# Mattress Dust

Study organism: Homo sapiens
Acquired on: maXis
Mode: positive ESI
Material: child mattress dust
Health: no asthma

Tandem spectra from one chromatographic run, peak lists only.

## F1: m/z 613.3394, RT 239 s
- 303.0536 : 4
- 613.3389 : 100

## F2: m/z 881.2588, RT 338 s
- 881.2599 : 100

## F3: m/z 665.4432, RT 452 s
- 133.0849 : 3
- 166.0900 : 2
- 665.4443 : 100

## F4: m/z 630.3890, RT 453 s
- 133.0856 : 4
- 144.0781 : 3
- 177.1115 : 3
- 586.3597 : 3
- 627.3744 : 3
- 630.3864 : 100

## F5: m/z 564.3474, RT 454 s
- 133.0851 : 9
- 166.0892 : 2
- 177.1132 : 5
- 221.1366 : 2
- 294.2054 : 2
- 561.3358 : 2
- 561.8357 : 3
- 562.3432 : 2
- 564.3473 : 100

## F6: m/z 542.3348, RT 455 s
- 124.0832 : 2
- 133.0856 : 5
- 144.0774 : 2
- 166.0901 : 2
- 177.1123 : 2
- 188.1055 : 2
- 272.2230 : 2
- 539.3270 : 4
- 539.8289 : 3
- 542.3347 : 100

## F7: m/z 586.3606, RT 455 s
- 133.0858 : 7
- 586.3602 : 100

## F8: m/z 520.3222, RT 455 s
- 124.0785 : 1
- 133.0857 : 3
- 177.1109 : 4
- 178.1158 : 1
- 184.0713 : 4
- 277.0974 : 2
- 517.3088 : 3
- 517.8118 : 5
- 518.3163 : 2
- 520.3206 : 100

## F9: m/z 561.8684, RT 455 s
- 133.0852 : 100
- 233.0698 : 59
- 294.2039 : 98

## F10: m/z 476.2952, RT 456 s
- 133.0873 : 4
- 166.0899 : 2
- 177.1115 : 4
- 233.0662 : 2
- 351.1284 : 2
- 369.1413 : 2
- 387.1500 : 2
- 405.1653 : 5
- 406.1688 : 2
- 473.2843 : 6
- 473.7879 : 4
- 474.2822 : 3
- 476.2941 : 100

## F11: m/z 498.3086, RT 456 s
- 133.0856 : 3
- 177.1119 : 3
- 184.0728 : 3
- 221.1417 : 2
- 233.0721 : 2
- 495.2984 : 7
- 495.7992 : 4
- 496.3003 : 2
- 496.8043 : 2
- 498.3076 : 100

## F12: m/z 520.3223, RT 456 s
- 133.0847 : 3
- 144.0779 : 6
- 177.1115 : 5
- 184.0751 : 9
- 517.8148 : 3
- 520.3201 : 100

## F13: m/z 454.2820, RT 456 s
- 133.0863 : 6
- 177.1104 : 3
- 207.0573 : 3
- 451.2733 : 8
- 451.7774 : 9
- 452.2815 : 6
- 454.2816 : 100

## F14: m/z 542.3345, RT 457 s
- 177.1159 : 6
- 539.8276 : 5
- 542.3350 : 100

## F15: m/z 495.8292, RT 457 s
- 133.0865 : 32
- 144.0762 : 21
- 177.1107 : 34
- 184.0726 : 100

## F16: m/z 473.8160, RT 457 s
- 133.0843 : 96
- 144.0758 : 41
- 166.0894 : 39
- 177.1105 : 26
- 233.0666 : 32
- 251.0800 : 30
- 277.0983 : 27
- 351.1316 : 34
- 369.1383 : 44
- 387.1513 : 55
- 388.1568 : 28
- 405.1600 : 100
- 406.1679 : 26
- 423.1744 : 62
- 428.1801 : 27
- 451.2651 : 29

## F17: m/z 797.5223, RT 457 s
- 133.0833 : 1
- 795.5630 : 1
- 797.5231 : 100

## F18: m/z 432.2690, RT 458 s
- 133.0885 : 5
- 177.1110 : 7
- 387.1530 : 5
- 405.1644 : 4
- 429.2610 : 4
- 429.7660 : 7
- 430.2738 : 6
- 432.2680 : 100

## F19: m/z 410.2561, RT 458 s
- 133.0873 : 13
- 177.1161 : 13
- 277.0925 : 14
- 407.7449 : 30
- 410.2540 : 100

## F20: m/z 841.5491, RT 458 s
- 841.5487 : 100

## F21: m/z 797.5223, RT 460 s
- 296.2945 : 2
- 797.5226 : 100

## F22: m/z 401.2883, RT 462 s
- 296.2950 : 53
- 297.2978 : 13
- 298.3011 : 2
- 401.2880 : 100

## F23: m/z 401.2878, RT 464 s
- 282.2780 : 2
- 296.2948 : 74
- 297.2973 : 29
- 298.3004 : 2
- 401.2870 : 100

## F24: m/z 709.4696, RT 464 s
- 357.1460 : 4
- 709.4705 : 100

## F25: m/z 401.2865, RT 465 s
- 282.2800 : 3
- 296.2939 : 87
- 297.2975 : 18
- 298.3016 : 4
- 401.2864 : 100

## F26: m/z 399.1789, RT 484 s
- 142.9364 : 12
- 283.2630 : 19
- 310.3094 : 100
- 311.3120 : 23
- 399.1781 : 39

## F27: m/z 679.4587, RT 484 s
- 399.1823 : 3
- 679.4591 : 100

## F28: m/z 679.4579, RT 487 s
- 677.3539 : 2
- 679.4591 : 100

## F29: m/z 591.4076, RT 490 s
- 591.4076 : 100

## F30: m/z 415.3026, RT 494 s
- 283.2625 : 100
- 284.2659 : 23
- 297.2758 : 10
- 298.2767 : 6
- 310.3074 : 5
- 415.3018 : 87

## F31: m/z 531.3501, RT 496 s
- 331.1692 : 2
- 411.3092 : 2
- 451.2955 : 1
- 531.3501 : 100

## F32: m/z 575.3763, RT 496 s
- 371.1683 : 4
- 575.3755 : 100

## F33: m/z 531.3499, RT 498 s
- 411.3095 : 11
- 531.3496 : 100

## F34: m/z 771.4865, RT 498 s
- 419.1783 : 5
- 771.4860 : 100

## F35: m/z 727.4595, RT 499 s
- 727.4590 : 100

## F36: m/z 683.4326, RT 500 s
- 371.1578 : 5
- 683.4329 : 100

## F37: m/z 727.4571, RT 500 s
- 727.4573 : 100

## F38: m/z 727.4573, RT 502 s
- 723.9713 : 5
- 727.4575 : 100

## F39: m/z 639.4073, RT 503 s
- 553.2910 : 1
- 639.4066 : 100

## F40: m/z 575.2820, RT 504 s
- 215.1267 : 14
- 216.1308 : 3
- 283.2615 : 14
- 284.2645 : 4
- 291.2301 : 6
- 455.3310 : 11
- 456.3358 : 3
- 495.3272 : 2
- 572.4572 : 4
- 573.4537 : 3
- 575.2823 : 100

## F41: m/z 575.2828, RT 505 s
- 215.1281 : 4
- 283.2631 : 7
- 455.3319 : 8
- 456.3359 : 3
- 495.3282 : 3
- 496.3223 : 2
- 573.3981 : 3
- 575.2821 : 100

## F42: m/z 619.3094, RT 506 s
- 142.9425 : 1
- 499.3583 : 9
- 500.3597 : 2
- 539.3448 : 2
- 617.4191 : 1
- 619.3094 : 100

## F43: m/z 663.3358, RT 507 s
- 543.3878 : 4
- 544.3901 : 1
- 561.3939 : 1
- 562.4077 : 1
- 563.4017 : 1
- 663.3364 : 100

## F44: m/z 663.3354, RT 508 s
- 133.0864 : 2
- 283.2646 : 4
- 543.3854 : 5
- 544.3893 : 2
- 663.3361 : 100

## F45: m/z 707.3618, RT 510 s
- 587.4055 : 3
- 605.4274 : 2
- 607.4345 : 2
- 707.3616 : 100

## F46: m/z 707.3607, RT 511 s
- 587.4053 : 5
- 707.3618 : 100

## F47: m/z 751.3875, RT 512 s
- 283.2637 : 3
- 631.4393 : 4
- 751.3883 : 100

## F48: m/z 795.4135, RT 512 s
- 694.4753 : 4
- 795.4128 : 100

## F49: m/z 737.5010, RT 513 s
- 283.2633 : 1
- 737.5016 : 100

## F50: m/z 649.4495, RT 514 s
- 649.4500 : 100

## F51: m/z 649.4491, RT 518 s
- 133.0853 : 8
- 144.0749 : 5
- 177.1108 : 5
- 283.2622 : 11
- 649.4480 : 100

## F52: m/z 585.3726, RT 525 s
- 133.0859 : 3
- 144.0762 : 3
- 166.0904 : 3
- 177.1109 : 3
- 333.1879 : 4
- 585.3707 : 100

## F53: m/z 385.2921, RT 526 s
- 385.1783 : 14
- 385.2918 : 100

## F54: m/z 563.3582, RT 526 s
- 144.0795 : 3
- 166.0884 : 3
- 177.1099 : 4
- 561.3932 : 19
- 563.3571 : 100

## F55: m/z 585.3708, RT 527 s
- 133.0829 : 5
- 585.3702 : 100

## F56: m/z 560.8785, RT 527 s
- 102.0651 : 48
- 133.0842 : 66
- 144.0756 : 100
- 177.1115 : 89
- 221.1359 : 48
- 333.1943 : 70
- 377.2144 : 46

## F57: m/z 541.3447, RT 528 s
- 133.0862 : 5
- 144.0753 : 3
- 177.1120 : 4
- 283.2639 : 4
- 289.1653 : 3
- 333.1827 : 4
- 377.2115 : 4
- 463.2479 : 2
- 541.3439 : 100

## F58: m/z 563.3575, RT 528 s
- 133.0866 : 3
- 282.2789 : 3
- 561.3938 : 11
- 563.3564 : 100

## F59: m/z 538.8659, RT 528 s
- 133.0849 : 100
- 177.1120 : 53
- 199.0945 : 45
- 289.1661 : 62
- 377.2144 : 50
- 421.2413 : 49
- 525.2838 : 45

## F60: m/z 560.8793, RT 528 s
- 133.0834 : 91
- 175.0991 : 100

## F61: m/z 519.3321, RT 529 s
- 133.0846 : 4
- 144.0778 : 2
- 166.0889 : 3
- 177.1104 : 4
- 260.1025 : 2
- 333.1869 : 3
- 377.2135 : 2
- 474.1823 : 3
- 516.3241 : 2
- 516.8259 : 2
- 517.3674 : 6
- 519.3319 : 100

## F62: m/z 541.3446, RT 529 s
- 177.1122 : 3
- 187.0940 : 6
- 215.1632 : 4
- 283.2646 : 5
- 311.2957 : 5
- 333.1873 : 4
- 538.8365 : 6
- 541.3456 : 100

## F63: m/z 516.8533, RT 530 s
- 133.0874 : 100
- 144.0762 : 60
- 177.1119 : 81
- 333.1875 : 58
- 377.2164 : 46
- 413.2814 : 39
- 419.2205 : 44

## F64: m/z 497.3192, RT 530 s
- 133.0883 : 5
- 166.0898 : 2
- 177.1104 : 4
- 333.1826 : 2
- 481.2521 : 2
- 494.8136 : 3
- 497.3188 : 100

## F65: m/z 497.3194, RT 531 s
- 133.0867 : 4
- 144.0780 : 3
- 166.0916 : 3
- 177.1116 : 3
- 210.1189 : 2
- 333.1872 : 3
- 377.2154 : 3
- 481.2644 : 2
- 494.3092 : 3
- 494.8140 : 4
- 495.3130 : 2
- 497.3179 : 100

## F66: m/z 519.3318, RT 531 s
- 221.1462 : 4
- 282.2769 : 4
- 419.2213 : 5
- 456.1728 : 5
- 474.1734 : 5
- 516.8191 : 4
- 517.3721 : 10
- 519.3315 : 100

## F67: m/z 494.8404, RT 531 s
- 133.0851 : 73
- 144.0755 : 56
- 166.0889 : 41
- 177.1105 : 100
- 289.1580 : 42
- 333.1890 : 78
- 377.2154 : 42

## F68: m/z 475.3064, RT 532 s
- 133.0844 : 4
- 166.0892 : 3
- 177.1111 : 7
- 282.2754 : 6
- 289.1647 : 3
- 333.1920 : 4
- 377.2101 : 4
- 378.2118 : 2
- 472.3033 : 3
- 473.3440 : 7
- 475.3066 : 100

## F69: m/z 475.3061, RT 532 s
- 133.0855 : 4
- 144.0745 : 3
- 166.0888 : 2
- 177.1114 : 3
- 282.2791 : 3
- 333.1897 : 3
- 375.1935 : 2
- 377.2148 : 2
- 421.2480 : 2
- 472.2963 : 3
- 472.7939 : 4
- 473.3024 : 2
- 473.3430 : 3
- 475.3057 : 100

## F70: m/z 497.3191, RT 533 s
- 177.1139 : 4
- 494.8054 : 4
- 497.3186 : 100

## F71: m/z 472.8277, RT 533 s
- 133.0862 : 100
- 144.0777 : 43
- 166.0880 : 44
- 177.1113 : 75
- 221.1350 : 37
- 277.0988 : 36
- 333.1894 : 31
- 377.2152 : 60
- 419.2282 : 46

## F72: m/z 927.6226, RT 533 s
- 927.6213 : 100

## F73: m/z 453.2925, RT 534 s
- 102.0647 : 2
- 133.0846 : 4
- 144.0751 : 3
- 177.1112 : 4
- 333.1837 : 5
- 421.2397 : 2
- 450.2798 : 2
- 450.7894 : 3
- 451.2946 : 2
- 453.2928 : 100

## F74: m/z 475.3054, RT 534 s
- 144.0759 : 5
- 472.2954 : 7
- 472.7980 : 4
- 473.3491 : 8
- 475.3053 : 100
